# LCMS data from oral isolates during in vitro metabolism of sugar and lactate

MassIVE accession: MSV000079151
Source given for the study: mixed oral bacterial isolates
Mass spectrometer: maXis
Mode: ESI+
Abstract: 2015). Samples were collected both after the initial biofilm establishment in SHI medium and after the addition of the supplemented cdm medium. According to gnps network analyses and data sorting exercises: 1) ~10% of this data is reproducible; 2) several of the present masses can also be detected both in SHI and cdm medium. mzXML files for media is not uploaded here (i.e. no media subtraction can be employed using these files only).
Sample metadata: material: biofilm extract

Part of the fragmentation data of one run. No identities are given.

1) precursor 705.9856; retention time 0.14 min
283.0734 9
299.9906 12
340.9812 11
369.9000 11
413.9873 12
514.2987 12
526.8492 8
534.5561 8
572.9053 10
590.3951 9
602.0272 29
613.4354 10
643.3971 14
644.0063 100
645.0118 17
646.0046 8
666.8588 8
685.9942 10

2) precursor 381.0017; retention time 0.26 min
137.0229 14
141.9635 12
184.9226 12
191.0373 12
200.0503 13
203.0529 100
205.0927 14
222.9371 13
237.0290 12
244.9377 15
248.9062 16
290.0740 13
291.0816 12
313.2095 12
328.9073 12
352.0913 12
360.0149 15
361.0390 15

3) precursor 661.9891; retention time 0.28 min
201.9809 13
221.9536 11
240.9394 14
245.9854 12
290.8950 11
322.9218 11
326.9361 13
332.9550 13
339.0545 10
352.9658 10
355.9633 10
363.0044 10
384.9471 17
394.0475 10
399.0767 10
410.3791 10
425.0542 11
659.9842 100

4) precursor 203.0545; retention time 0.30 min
98.9737 8
106.9880 9
120.0204 9
126.9552 8
127.0315 14
128.9852 10
134.9920 9
143.0849 8
144.0111 13
147.0271 8
148.0213 10
154.9505 9
164.9799 9
165.0208 9
170.9299 9
187.0232 9
193.0297 8
203.0529 100

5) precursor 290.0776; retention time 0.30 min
98.9757 20
125.0178 18
126.0241 18
129.0198 18
142.0797 19
158.9978 41
161.0259 48
166.9618 19
184.9562 25
191.0345 48
192.0371 22
193.0339 18
200.0432 100
203.0487 25
209.0503 29
219.0170 31
242.9847 31
266.9733 21

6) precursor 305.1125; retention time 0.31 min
112.0087 17
124.0125 13
127.0404 13
131.9456 14
170.0320 17
178.0273 14
182.0354 13
191.0363 14
196.0429 14
200.0440 23
204.0195 19
205.0442 13
206.0371 15
215.0193 25
219.0177 14
243.0507 18
260.0361 15
305.1106 100

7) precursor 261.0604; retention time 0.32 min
98.9737 14
110.9748 13
132.9534 8
133.0268 8
137.9890 8
146.9821 9
161.0288 15
170.0282 8
177.0072 9
191.0253 8
219.0181 19
225.1373 8
229.0288 44
230.0274 8
237.0317 10
238.0349 8
243.0475 12
261.0575 100

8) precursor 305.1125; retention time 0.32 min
113.0262 12
135.9649 13
170.0308 12
171.0183 11
173.9772 12
189.0065 22
197.0026 13
198.0291 12
207.0066 11
209.0273 13
214.0377 12
215.0131 37
216.9738 12
237.0319 11
240.0781 11
260.0233 11
267.0338 13
305.1093 100

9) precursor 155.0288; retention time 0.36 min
87.0137 18
88.0153 18
98.0059 12
98.9754 13
100.9922 15
110.0124 13
110.9761 76
114.9694 21
116.9938 13
118.0099 16
127.0897 14
128.0197 26
128.9870 21
129.9882 10
135.0058 10
143.9790 12
146.9962 100
152.9059 10

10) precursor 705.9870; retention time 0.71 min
250.9796 11
272.2462 11
296.8721 12
323.0038 12
420.9035 17
455.9853 21
465.2358 11
475.9164 11
503.9745 13
526.9629 14
554.9979 11
558.4258 12
562.2464 14
582.0042 11
598.5466 14
622.0292 13
644.0112 100
645.0148 16

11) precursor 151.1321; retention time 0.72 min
107.0724 4
110.0098 7
110.9769 8
120.0837 13
121.0889 7
129.0243 5
132.0037 14
133.0911 8
134.0968 52
135.1049 100
135.9255 4
136.1069 12
138.9726 7
142.9445 6
148.1157 7
151.1307 47

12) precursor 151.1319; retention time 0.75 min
109.0773 4
115.0602 7
120.0805 11
121.8500 6
122.0171 5
124.0175 7
132.0050 6
134.0960 46
135.1032 100
136.1080 27
148.1109 6
151.1294 45

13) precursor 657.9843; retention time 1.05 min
242.8956 78
292.9146 80
302.0276 64
306.9833 74
346.9678 71
357.0190 65
472.1122 68
478.8865 71
494.4810 75
495.9513 71
524.5353 88
547.0050 96
559.9460 91
562.4495 71
563.2144 74
594.8665 75
598.9216 100
640.9910 83

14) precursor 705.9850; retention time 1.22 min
150.9754 13
292.9622 15
348.0028 13
349.8728 20
365.1306 16
387.0504 15
388.0260 17
421.8718 14
478.9953 12
497.9966 13
582.0057 17
582.9039 12
602.0154 17
644.0026 100
645.0013 29
654.2449 14
686.3221 14
705.9817 34

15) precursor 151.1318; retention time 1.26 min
88.0114 8
91.0585 8
99.9900 8
109.0544 7
116.0014 9
120.0787 23
122.0588 8
122.0940 10
123.0966 9
125.9638 10
132.0032 8
134.0972 48
135.1043 100
135.1308 9
136.1061 20
137.9329 11
148.1157 9
151.1320 36

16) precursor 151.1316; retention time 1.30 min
53.9050 10
93.0692 15
94.0645 7
104.0483 10
109.0876 7
110.0052 9
110.9748 10
116.9314 7
120.0779 22
128.9836 6
132.0059 15
134.0958 22
135.1039 100
135.1261 8
136.1054 30
138.0989 9
149.0132 11
151.1304 39

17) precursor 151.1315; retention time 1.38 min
103.0560 9
106.0653 9
108.0488 10
116.9271 7
120.0858 10
123.0106 12
128.0211 11
128.9814 9
132.0015 9
134.0971 18
135.1028 100
136.1036 15
147.0495 11
148.1109 7
151.1296 42

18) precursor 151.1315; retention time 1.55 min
91.0585 6
106.0638 8
110.0063 9
116.9379 8
119.0739 10
120.0788 19
122.0611 8
130.0029 5
131.9640 9
132.0017 16
134.0967 31
135.1028 100
136.1054 25
137.0253 10
137.1070 10
148.1158 11
149.0231 11
151.1297 44

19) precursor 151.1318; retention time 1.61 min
105.0761 19
111.0126 16
120.0782 11
122.0952 11
132.0011 21
134.0967 58
134.9435 14
135.1040 100
136.1072 23
137.0229 15
149.0643 16
151.1302 73

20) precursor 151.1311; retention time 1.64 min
104.0058 6
110.0084 7
118.9675 5
119.0152 6
119.0847 6
128.0226 6
128.9860 5
132.0020 19
133.0934 4
134.0943 27
134.8510 5
134.9412 5
135.1036 100
136.1082 7
148.1061 7
151.1300 22

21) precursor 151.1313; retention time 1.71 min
91.0547 8
105.0557 6
110.0042 7
119.0370 7
120.0815 17
122.0941 7
123.0106 10
123.0459 8
128.9905 5
132.0018 8
134.0250 8
134.0952 9
135.1042 100
136.1072 9
151.1314 21

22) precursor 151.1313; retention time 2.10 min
91.0468 10
105.9367 7
110.0606 10
120.0833 8
124.0125 7
132.0009 13
134.0998 7
135.1030 100
135.9070 6
136.0253 5
136.1084 18
137.1534 7
149.1203 7
151.1311 25

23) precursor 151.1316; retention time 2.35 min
88.0098 17
106.0638 17
116.9315 13
117.0025 18
118.0619 12
122.0633 16
132.0037 24
134.0951 100
134.9408 16
135.1035 96
136.1078 12
137.1069 15
138.1107 14
148.1062 10
149.0377 14
149.1203 8
151.1347 39

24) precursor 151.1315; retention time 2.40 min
93.0655 13
104.0099 6
112.9946 12
115.0496 6
120.0800 23
128.0160 12
132.0025 14
134.0952 52
135.1033 100
136.1060 26
151.1305 59

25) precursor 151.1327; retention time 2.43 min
93.0674 9
101.9680 8
104.0078 7
105.0333 10
108.0923 8
110.9749 11
121.0819 9
122.1007 7
128.9883 9
132.0015 9
134.0043 7
134.0963 59
135.1032 100
136.1073 8
142.9494 8
146.9893 11
148.1145 10
151.1300 25

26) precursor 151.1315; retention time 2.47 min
91.0548 4
97.9902 7
110.9750 6
116.9208 7
120.0772 8
121.0912 7
128.9861 10
131.9960 8
133.0109 5
134.0504 8
134.0970 48
134.9413 9
135.1043 100
136.1055 14
149.0717 7
151.1303 22

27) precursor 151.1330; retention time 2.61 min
68.8931 6
94.0646 9
107.0849 8
110.9728 8
118.0619 9
120.0787 15
132.0006 8
134.0981 30
135.1029 100
136.1084 19
148.9405 6
151.1311 49

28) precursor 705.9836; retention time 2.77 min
347.0015 10
369.4026 10
402.9067 9
413.0323 10
461.0134 13
467.0195 13
525.8448 11
569.8940 11
601.9164 11
602.0043 13
614.3921 11
614.9941 10
622.0037 10
622.0458 8
644.0070 100
644.7711 9
645.0129 22
687.9243 9

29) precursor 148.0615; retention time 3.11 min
90.9788 8
95.0729 10
103.0565 7
105.0680 12
106.0041 12
120.0778 11
122.0997 11
124.0137 10
130.9987 13
131.0534 12
131.9983 9
134.0963 63
135.1039 100
140.0046 14
145.0750 11

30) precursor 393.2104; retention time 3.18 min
111.9877 10
149.0195 9
151.9429 10
215.0552 8
216.0282 9
245.0811 11
309.0197 10
310.9750 10
324.0063 10
327.9985 12
330.9897 15
347.1756 10
348.9961 11
350.1001 11
356.0422 9
381.0445 8
391.2731 9
393.2091 100

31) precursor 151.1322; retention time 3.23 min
107.0684 8
109.0607 6
110.9749 6
111.0085 8
113.0369 5
118.0770 6
118.9632 5
119.0175 8
120.0827 6
131.0010 7
132.0029 6
134.0946 56
135.1041 100
136.1017 7
147.1921 6
148.1111 8
149.1179 6
151.1295 36

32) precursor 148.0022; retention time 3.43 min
99.0015 16
106.0023 13
120.0850 15
123.0239 14
124.0182 25
132.0018 37
134.0997 46
135.1044 100
135.1498 6
137.0160 10
146.0594 11

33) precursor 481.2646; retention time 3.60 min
221.0533 8
256.9806 10
270.9772 8
291.6866 7
292.9387 7
334.0637 7
338.1830 7
399.9879 8
415.8441 8
417.8555 6
424.4883 10
425.0667 7
433.9550 7
442.2151 6
463.0540 6
478.8870 9
479.1657 7
481.2588 100

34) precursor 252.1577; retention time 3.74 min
91.0547 10
100.9876 6
123.0813 12
149.0595 18
152.9504 12
162.9743 13
170.0076 13
194.9328 13
205.9372 10
207.0554 14
209.0246 7
211.1274 17
211.9843 13
212.9416 14
227.0137 10
239.2464 12
250.0757 7
252.1553 100

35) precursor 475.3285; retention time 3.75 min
173.9143 11
235.0294 10
238.1027 11
266.9104 10
267.1186 11
283.0734 13
304.0128 12
318.9714 10
320.1062 11
321.9533 16
385.2244 9
387.4698 13
391.4129 13
393.9803 12
407.2365 10
442.0893 10
443.9785 11
475.3247 100

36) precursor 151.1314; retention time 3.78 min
109.0856 9
110.0105 9
119.0717 7
120.0814 10
122.0948 9
128.9837 9
132.0061 14
134.0434 6
134.0957 50
135.1041 100
136.1080 23
148.1134 7
149.0935 7
151.1290 35

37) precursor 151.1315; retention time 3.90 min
92.8985 6
103.0521 6
110.9729 12
117.0585 5
117.0736 7
120.0791 16
128.9889 5
132.0052 5
132.0925 5
133.0844 6
134.0959 49
135.1031 100
135.9071 5
136.1067 18
136.9462 5
137.1116 7
151.1307 19

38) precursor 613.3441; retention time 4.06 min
208.9614 13
211.1478 17
220.8876 19
326.9147 19
350.9387 13
374.9815 13
387.1253 15
411.4444 24
428.9448 19
470.5271 20
470.9675 17
474.9364 14
501.4228 13
504.9407 18
526.0093 19
541.0500 13
610.8309 13
613.3423 100

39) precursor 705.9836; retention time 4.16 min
323.3943 13
332.9807 10
360.4119 11
428.3927 11
431.0661 10
435.4571 12
442.9981 9
540.4022 9
560.1021 13
594.9255 9
602.0143 9
622.0298 11
644.0159 100
645.0067 19
660.0004 10
686.9749 9
692.8505 8
702.2433 10

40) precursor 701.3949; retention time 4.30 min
146.0595 11
258.9912 9
328.1176 17
393.3329 10
393.9726 13
415.2437 12
432.9440 10
443.8781 10
484.9248 12
492.9735 12
537.0670 13
600.5696 14
621.0450 10
643.9456 12
644.0079 100
645.9947 11
697.4468 10
701.3941 29

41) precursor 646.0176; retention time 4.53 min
484.9599 5
622.0078 5
644.0099 100
646.0270 14

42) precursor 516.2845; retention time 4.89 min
143.0185 17
198.0350 15
246.8698 14
291.9824 15
310.0915 15
333.0788 16
339.0914 14
341.9633 14
343.0130 14
364.1089 16
447.9253 15
465.9838 15
471.5422 14
472.0523 20
505.2852 17
513.8035 15
514.2810 14
516.2820 100

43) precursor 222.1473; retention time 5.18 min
101.9520 45
135.1125 59
136.0210 87
137.0231 46
142.9733 56
150.0384 95
158.9473 51
169.1835 64
175.0232 48
176.0311 48
177.0456 100
178.0504 51
188.9992 52
189.0483 54
202.9694 50
203.0630 52
211.1247 56
222.1435 75

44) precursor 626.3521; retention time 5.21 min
125.9952 8
387.0314 9
390.0323 9
395.0281 8
395.9859 8
420.0186 8
432.9440 8
455.9850 9
466.4005 9
514.4570 9
539.9985 9
541.0096 10
541.1982 8
600.4283 11
622.0251 12
623.0328 100
624.0306 50
626.3438 12

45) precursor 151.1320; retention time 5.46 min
92.0469 5
93.0674 5
104.0120 5
108.0468 6
118.0641 4
120.0819 14
122.1096 5
128.0498 5
128.9861 5
132.0079 5
134.0956 38
134.1311 6
135.1034 100
136.1059 18
151.1310 32

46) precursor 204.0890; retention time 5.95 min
100.9857 10
101.9540 12
105.0375 10
112.9926 14
117.0457 13
117.9734 11
132.0076 12
134.9784 11
143.0352 11
149.1302 10
157.0612 17
160.9433 12
174.0905 10
175.0766 10
184.2067 10
187.1488 11
194.9581 10
202.2138 100

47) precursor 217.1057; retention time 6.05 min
97.9903 14
109.1024 7
123.0395 10
132.9169 7
137.9612 10
140.9554 13
147.0015 9
148.0046 13
154.9408 12
157.0137 16
160.9938 7
174.9870 26
177.0121 15
198.9099 9
199.0615 10
206.9641 11
217.1040 100

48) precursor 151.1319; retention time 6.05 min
94.0685 4
104.0506 5
107.0747 5
108.0800 4
119.0697 5
120.0808 11
121.0869 4
122.0942 12
123.1013 4
132.0843 6
133.0936 5
134.0958 35
135.1037 100
136.1075 11
137.1144 4
151.1310 33

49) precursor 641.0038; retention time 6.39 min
102.0726 50
177.1174 100
199.1346 46
219.9424 42
221.1472 80
243.1515 48
253.1002 43
254.1335 51
263.1397 42
265.1710 61
277.8114 41
287.1400 55
308.1882 43
321.3864 41
336.7102 49
358.0208 49
364.7095 42
540.0234 43

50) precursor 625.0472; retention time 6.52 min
331.9534 5
393.9682 6
475.9952 7
477.9875 8
540.0051 18
558.0092 6
622.0296 100
623.0287 26

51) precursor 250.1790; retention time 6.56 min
133.9722 12
137.0208 9
140.0213 11
151.0393 12
160.9888 12
184.9528 10
202.9667 9
204.0029 10
204.9392 8
207.1303 8
211.9818 13
212.1122 8
214.9266 10
215.9847 8
220.9559 10
235.0909 9
248.1632 10
250.1771 100

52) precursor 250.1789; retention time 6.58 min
101.9480 9
135.1126 11
144.0343 10
165.9941 8
168.9352 9
186.9502 7
195.0332 7
204.7797 5
208.9645 14
217.0828 8
218.9871 10
225.1408 12
230.8987 7
231.1437 11
233.0599 10
233.1268 10
242.0965 12
250.1759 100

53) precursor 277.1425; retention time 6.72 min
95.0866 10
147.9587 9
173.1360 9
173.9934 11
198.0044 14
201.0431 14
214.9943 10
219.1138 11
235.9185 15
236.1693 12
244.9694 15
251.0842 10
251.9048 9
252.9610 9
256.0374 11
262.9492 13
273.1572 10
277.1431 100

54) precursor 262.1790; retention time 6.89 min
91.0701 35
104.9805 26
123.0109 29
150.0090 27
168.0209 32
179.0756 21
186.9911 23
197.9821 28
201.1619 27
205.1188 23
216.1018 36
219.1139 22
236.1327 26
236.9315 30
237.0419 25
252.0408 25
258.9245 22
262.1763 100

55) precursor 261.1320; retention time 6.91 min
107.0851 7
131.9986 8
135.0248 6
150.9538 8
166.9443 11
172.1190 9
187.1463 9
194.9583 10
209.0222 8
222.9960 11
228.1280 11
228.1882 7
241.0728 10
243.1817 9
244.0297 5
257.9870 13
261.1291 100

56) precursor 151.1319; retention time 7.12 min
105.0681 4
120.0795 8
134.0958 27
135.1041 100
136.1079 14
151.1293 18

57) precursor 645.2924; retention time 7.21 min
236.9589 78
238.1092 68
239.0283 72
297.1266 84
303.1603 60
315.1096 72
390.9530 68
403.8705 67
461.8219 73
462.2283 65
478.2127 60
492.2099 68
507.1841 62
531.7353 60
559.4481 61
581.2503 100
591.5862 74
620.1682 68

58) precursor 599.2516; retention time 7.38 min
182.0869 12
196.1159 10
204.9278 11
225.0991 11
227.1160 27
253.0939 20
269.1246 20
270.1237 13
271.1064 30
272.1189 11
287.1389 100
288.1456 23
289.1433 10
370.9655 12
396.1092 12
399.4394 10
487.1544 10
517.9121 12

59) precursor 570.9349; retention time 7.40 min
136.9160 10
224.9140 10
262.9944 11
283.9653 11
294.8942 10
305.8727 13
316.9296 100
317.9299 12
318.9282 53
334.9372 32
373.9845 15
426.3196 11
460.9671 12
486.1621 11
498.0467 13
501.2452 14
514.0378 11
548.6180 12

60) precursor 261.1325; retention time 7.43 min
130.0598 10
140.0425 11
160.1138 10
173.0182 11
180.9004 10
183.1115 10
185.0909 10
202.9469 12
205.1501 10
209.0595 10
216.0052 14
216.1368 10
219.0372 15
222.1883 11
231.0954 13
232.9810 12
236.0042 11
261.1318 100

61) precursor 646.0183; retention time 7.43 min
121.0279 5
354.8160 4
406.9843 6
444.9696 5
446.3351 4
469.3154 4
493.5666 5
530.4330 5
533.9269 5
581.2365 11
581.2921 8
582.2441 5
604.7722 5
614.2786 5
615.2617 4
643.3882 4
644.0099 100
646.0252 8

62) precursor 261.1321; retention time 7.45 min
103.0947 6
128.9795 9
147.1102 11
150.8926 7
157.9079 10
162.0056 6
174.9879 7
178.8865 8
198.0605 12
210.0420 7
214.9389 7
217.0213 8
220.9264 11
222.9395 7
230.9593 7
240.0150 12
258.2843 10
261.1305 100

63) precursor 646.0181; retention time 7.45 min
292.9903 5
304.1072 6
343.1314 6
381.9277 5
442.0777 5
458.8119 5
462.2100 9
466.2808 5
495.2277 5
581.2387 18
582.2358 13
593.3594 5
609.8337 6
613.2692 8
614.2623 6
621.0262 5
644.0114 100
646.0202 5

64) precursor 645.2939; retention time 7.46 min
204.1053 16
256.9586 18
304.1245 19
361.4446 19
430.8890 18
434.1705 16
463.2003 17
478.1912 17
490.1988 21
494.2281 61
495.2265 22
546.9180 18
576.8574 19
581.2373 100
582.2407 34
583.2275 17
613.2707 33
614.2770 22

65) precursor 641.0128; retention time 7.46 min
135.0039 50
195.0833 51
221.0418 48
331.9614 65
352.9404 52
356.4261 62
359.2119 57
371.0154 49
380.8744 58
402.9633 49
416.9982 62
467.9540 65
482.8023 59
484.8861 50
527.7688 60
581.2299 86
582.2426 54
613.2507 100

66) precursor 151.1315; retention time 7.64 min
120.0807 13
133.0868 6
134.0957 34
135.1042 100
136.1087 9
151.1307 12

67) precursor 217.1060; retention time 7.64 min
47.0772 29
102.9916 14
133.9745 9
136.9510 7
146.9968 8
165.0238 11
174.9924 8
198.1809 5
207.9675 5
215.2483 8
217.1050 100

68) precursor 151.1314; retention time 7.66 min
91.0549 5
120.0794 9
134.0970 36
135.1040 100
136.1085 15
151.1310 23

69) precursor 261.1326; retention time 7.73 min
120.9512 9
142.9734 10
148.8994 8
151.0026 11
155.9930 8
174.0905 9
193.9729 10
194.9331 11
196.9249 10
197.0813 13
220.9292 8
222.1882 15
223.0464 12
242.9675 9
254.9526 8
257.1085 14
259.1693 16
261.1295 100

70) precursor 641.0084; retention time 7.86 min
283.1039 62
316.9030 74
341.0184 66
342.9543 100
365.1314 75
440.8814 72
444.9442 57
469.9103 62
485.9820 55
486.0785 62
490.9346 57
520.8373 74
527.2610 82
560.7103 59
575.9492 58
580.0209 64
590.1300 55
634.9351 55

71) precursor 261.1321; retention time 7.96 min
147.9636 12
153.9837 13
159.9829 11
165.9890 12
183.0819 14
186.9230 10
190.0844 11
195.8902 11
201.9445 10
203.1423 22
218.0840 12
220.9855 11
222.1838 21
222.9841 15
245.2280 11
246.0234 12
259.1636 14
261.1297 100

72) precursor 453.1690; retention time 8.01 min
95.0885 7
172.1214 7
223.9628 5
225.1438 6
252.1165 7
271.9054 6
282.0267 5
293.0651 5
303.0078 8
321.2043 5
351.1217 5
384.0228 6
410.1984 5
413.0369 6
415.2766 5
417.2541 5
440.4846 5
453.1656 100

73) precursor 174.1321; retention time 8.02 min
81.9601 11
97.9864 9
102.0123 9
105.0314 10
118.0687 15
125.9864 9
128.9839 8
130.0530 10
132.0063 17
132.0891 11
135.1172 14
149.0816 12
150.0153 12
151.0197 7
153.9590 10
155.0102 7
158.0854 10
174.1295 100

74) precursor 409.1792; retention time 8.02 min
148.0313 17
169.9698 50
171.9664 26
179.9661 24
194.0039 30
196.0127 20
204.0858 23
212.0157 63
215.0176 20
222.0092 16
236.0538 27
254.0602 40
255.0624 20
256.0654 40
334.9340 18
375.9420 15
385.9284 16
409.1744 100
